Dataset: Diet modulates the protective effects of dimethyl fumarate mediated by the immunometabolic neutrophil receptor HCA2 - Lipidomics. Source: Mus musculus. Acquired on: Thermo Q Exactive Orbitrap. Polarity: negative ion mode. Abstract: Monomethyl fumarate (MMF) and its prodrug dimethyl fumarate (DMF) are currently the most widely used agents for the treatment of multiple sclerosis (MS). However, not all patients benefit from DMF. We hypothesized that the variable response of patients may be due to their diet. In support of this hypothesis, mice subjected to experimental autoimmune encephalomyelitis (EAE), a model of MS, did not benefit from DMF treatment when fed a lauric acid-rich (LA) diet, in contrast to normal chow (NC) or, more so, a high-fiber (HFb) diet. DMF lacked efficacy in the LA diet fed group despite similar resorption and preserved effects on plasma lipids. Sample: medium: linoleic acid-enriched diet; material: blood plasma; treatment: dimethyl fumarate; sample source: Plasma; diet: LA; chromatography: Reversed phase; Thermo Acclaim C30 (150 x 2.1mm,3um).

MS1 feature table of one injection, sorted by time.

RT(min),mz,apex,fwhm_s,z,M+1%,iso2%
17.81,1008.816,1.1e5,12,-,-,-
17.81,936.749,6.3e4,18,1,59,-
17.81,781.559,4.1e4,10,-,-,-
17.81,1059.768,3.4e4,31,-,-,-
17.86,1024.767,4.6e4,17,-,-,-
17.94,680.659,6.7e5,12,1,45,8
17.94,726.665,5.7e5,12,1,53,12
17.94,874.694,2.7e5,22,1,51,16
17.94,716.635,1.6e5,12,1,53,46
17.94,836.658,1.1e5,12,1,58,21
17.94,743.655,9.4e4,12,1,37,-
17.94,1146.833,6.7e4,19,1,55,-
17.94,1010.669,4.0e4,14,-,-,-
17.94,836.740,3.8e4,14,-,-,-
17.94,942.683,3.5e4,20,1,56,-
17.94,1120.820,3.4e4,12,-,-,-
17.98,793.555,7.0e5,12,1,58,18
17.98,738.664,4.6e5,12,1,46,-
17.98,783.526,3.9e5,12,1,57,45
17.98,762.625,3.8e5,12,1,50,13
17.98,1344.274,3.4e5,7,1,87,-
17.98,708.653,3.3e5,12,1,49,-
17.98,810.537,3.2e5,12,1,51,102
17.98,1334.245,2.7e5,7,1,81,68
17.98,942.815,2.2e5,12,1,80,25
17.98,776.545,2.1e5,14,1,57,-
17.98,808.615,1.9e5,12,1,65,-
17.98,776.576,1.9e5,12,1,51,59
17.98,730.556,1.1e5,9,1,73,-
17.98,807.570,1.0e5,7,-,-,-
17.98,728.558,9.4e4,11,1,61,-
17.98,1351.181,9.3e4,7,-,-,-
17.98,1172.851,6.2e4,22,1,87,-
17.98,1074.774,5.5e4,15,1,56,-
17.98,954.755,5.4e4,9,-,-,-
17.98,1044.831,5.2e4,10,-,-,-
17.98,772.667,4.7e4,16,-,-,-
17.98,858.684,4.7e4,53,-,-,-
17.98,894.488,4.2e4,9,-,-,-
17.98,791.560,3.6e4,9,-,-,-
18.03,1004.772,1.6e5,11,1,69,-
18.03,924.710,6.6e4,17,1,65,-
18.03,756.675,3.8e4,13,-,-,-
18.06,884.724,2.3e5,12,1,51,-
18.06,838.717,6.7e4,9,1,47,-
18.06,1126.807,4.0e4,28,-,-,-
18.06,1062.789,3.7e4,31,-,-,-
18.10,890.691,1.5e5,21,1,54,-
18.10,1030.792,6.3e4,15,1,78,-
18.10,955.716,5.2e4,17,1,65,-
18.10,892.745,4.7e4,9,1,53,-
18.10,974.765,4.0e4,27,1,76,87
18.10,705.434,3.8e4,47,-,-,-
18.10,1108.896,3.5e4,39,1,77,-
18.13,887.728,2.1e5,17,1,53,16
18.19,916.708,3.4e5,20,1,56,17
18.19,980.776,7.1e4,18,1,64,-
18.19,984.696,6.1e4,18,1,64,-
18.26,1012.780,6.4e5,13,1,63,-
18.26,1080.766,1.2e5,13,1,63,-
18.26,1148.754,5.9e4,16,1,61,-
18.26,985.755,4.0e4,14,-,-,-
18.26,1284.726,3.4e4,10,-,-,-
18.30,1011.769,9.5e4,13,-,-,-
18.30,1193.805,9.3e4,19,1,67,32
18.30,1216.737,4.6e4,10,1,79,-
18.33,1038.794,1.5e5,17,1,74,-
18.33,812.554,6.0e4,8,1,37,83
18.33,778.562,4.6e4,10,-,-,-
18.33,810.632,4.1e4,8,-,-,-
18.33,966.722,3.8e4,15,1,50,-
18.33,1106.781,3.5e4,17,1,67,-
18.36,686.626,7.1e5,10,1,47,34
18.36,713.645,6.6e5,12,1,46,14
18.36,868.744,2.0e5,10,1,57,-
18.36,666.644,9.6e4,12,1,51,-
18.36,792.713,7.1e4,10,1,48,-
18.36,795.574,6.9e4,10,1,55,-
18.36,785.543,5.5e4,10,-,-,-
18.36,764.642,5.2e4,8,1,53,-
18.36,858.719,4.7e4,6,-,-,-
18.36,886.738,4.6e4,10,-,-,-
18.36,1198.869,3.4e4,14,1,86,-
18.36,1148.853,3.4e4,21,1,70,-
18.40,740.682,2.3e5,16,1,48,14
18.40,676.400,1.2e5,54,1,45,39
18.40,648.368,9.6e4,51,-,-,-
18.40,704.431,6.6e4,54,-,-,-
18.40,879.604,5.6e4,10,1,62,-
18.40,818.729,5.4e4,13,1,66,-
18.40,940.556,5.1e4,13,1,65,-
18.40,757.672,4.5e4,14,1,59,-
18.40,659.400,4.3e4,66,-,-,-
18.40,1026.829,3.9e4,8,-,-,-
18.44,862.614,1.2e5,13,1,64,-
18.44,730.652,7.0e4,14,1,62,36
18.47,694.675,2.1e5,14,1,49,-
18.47,1151.820,1.7e5,21,1,60,31
18.47,985.800,1.0e5,18,1,90,30
18.47,1003.791,4.8e4,20,-,-,-
18.47,1002.783,4.4e4,8,-,-,-
18.47,885.687,4.0e4,12,1,70,-
18.47,1215.785,3.9e4,31,1,67,-
18.47,1053.788,3.5e4,16,-,-,-
18.50,1056.766,2.8e5,12,1,68,33
18.50,1012.823,1.8e5,18,1,36,-
18.50,1124.754,1.5e5,14,1,70,38
18.50,1192.741,1.0e5,14,1,81,33
18.50,1260.728,1.0e5,14,1,63,39
18.50,1328.715,7.1e4,14,1,69,-
18.50,722.671,6.1e4,9,1,55,-
18.50,807.572,5.4e4,16,-,-,-
18.50,1464.692,5.2e4,12,1,58,-
18.50,1080.814,4.4e4,20,1,53,-
18.50,1037.784,4.0e4,22,-,-,-
18.50,724.686,3.8e4,12,-,-,-
18.50,776.643,3.7e4,8,-,-,-
18.50,1136.929,3.6e4,40,-,-,-
18.54,662.649,8.5e5,12,1,46,11
18.54,698.626,5.3e5,9,1,46,36
18.54,725.645,4.8e5,9,1,47,15
18.54,964.779,2.2e5,20,1,64,-
18.54,938.762,1.9e5,14,1,72,-
18.54,1396.703,6.2e4,14,1,78,39
18.54,794.728,5.7e4,7,-,-,-
18.54,1032.763,5.3e4,20,1,61,-
18.54,752.681,4.0e4,14,-,-,-
18.54,1532.681,3.9e4,12,1,66,-
18.54,1006.746,3.9e4,10,1,68,-
18.54,824.554,3.8e4,14,-,-,-
18.57,1014.794,3.7e5,40,1,67,-
18.57,812.659,8.3e4,13,1,50,-
18.57,844.745,6.5e4,7,-,-,-
18.57,870.760,6.4e4,12,1,64,-
18.57,1026.777,5.0e4,14,1,62,-
18.57,1150.768,4.1e4,27,-,-,-
18.57,1147.795,3.7e4,20,1,56,-
18.59,1082.780,8.2e4,25,1,75,-
18.59,1218.753,3.8e4,27,1,54,-
18.63,1010.831,4.2e5,10,-,-,-
18.63,1011.822,3.4e5,20,-,-,-
18.63,1078.822,1.3e5,12,-,-,-
18.63,1079.809,7.8e4,20,-,-,-
18.63,1146.816,5.5e4,21,-,-,-
18.63,964.825,4.7e4,8,1,59,-
18.63,1001.804,3.8e4,8,-,-,-
18.63,1027.831,3.7e4,22,-,-,-
18.66,452.925,3.5e5,20,-,-,-
18.66,384.937,1.8e5,20,-,-,-
18.66,293.177,1.7e5,20,1,20,-
18.66,316.949,1.7e5,20,-,-,-
18.66,408.908,7.2e4,18,-,-,-
18.66,679.570,5.8e4,11,-,-,-
18.66,540.823,5.4e4,17,-,-,-
18.66,462.880,5.3e4,18,-,-,-
18.66,582.884,4.6e4,17,-,-,-
18.66,326.905,3.9e4,18,-,-,-
18.66,1002.798,3.8e4,20,-,-,-
18.66,438.100,3.8e4,17,-,-,-
18.66,353.202,3.6e4,19,-,-,-
18.66,743.602,3.5e4,9,-,-,-
18.66,522.917,3.5e4,20,-,-,-
18.66,351.136,3.4e4,16,-,-,-
18.70,361.165,7.3e5,13,1,20,-
18.70,466.940,1.5e5,16,-,-,-
18.70,966.785,5.5e4,21,1,38,-
18.70,940.773,5.1e4,23,1,65,-
18.70,1036.846,4.7e4,11,1,90,36
18.70,514.896,4.0e4,16,-,-,-
18.73,378.155,1.3e5,16,1,35,-
18.73,814.674,1.1e5,16,1,57,14
18.73,442.896,5.4e4,18,-,-,-
18.73,535.932,4.0e4,16,-,-,-
18.73,604.874,3.7e4,20,-,-,-
18.73,398.953,3.6e4,20,-,-,-
18.77,680.861,9.0e4,43,-,-,-
18.77,748.848,6.5e4,108,-,-,-
18.77,868.746,3.6e4,9,-,-,-
18.77,644.906,3.4e4,23,-,-,-
18.81,1174.871,1.0e5,15,1,76,-
18.81,802.822,5.7e4,33,-,-,-
18.81,816.836,5.6e4,55,-,-,-
18.81,870.810,4.4e4,33,-,-,-
18.81,762.856,4.4e4,130,-,-,-
18.81,884.824,4.0e4,88,-,-,-
18.81,537.528,3.5e4,149,1,39,-
18.81,982.793,3.4e4,11,1,65,-
18.85,710.673,1.3e5,13,1,49,-
18.85,1032.812,4.1e4,14,1,87,59
18.90,680.662,1.9e5,10,1,43,-
18.90,505.503,1.4e5,13,1,36,-
18.90,664.667,5.2e4,10,1,51,-
18.90,1200.886,4.5e4,27,1,72,-
18.90,697.653,3.8e4,10,-,-,-
18.90,959.758,3.6e4,8,1,58,-
18.92,754.700,3.6e4,13,1,53,-
18.95,738.705,6.2e4,11,1,56,-
18.95,784.712,3.4e4,11,-,-,-
19.03,722.674,2.6e5,11,1,50,-
19.03,676.668,1.4e5,11,1,45,-
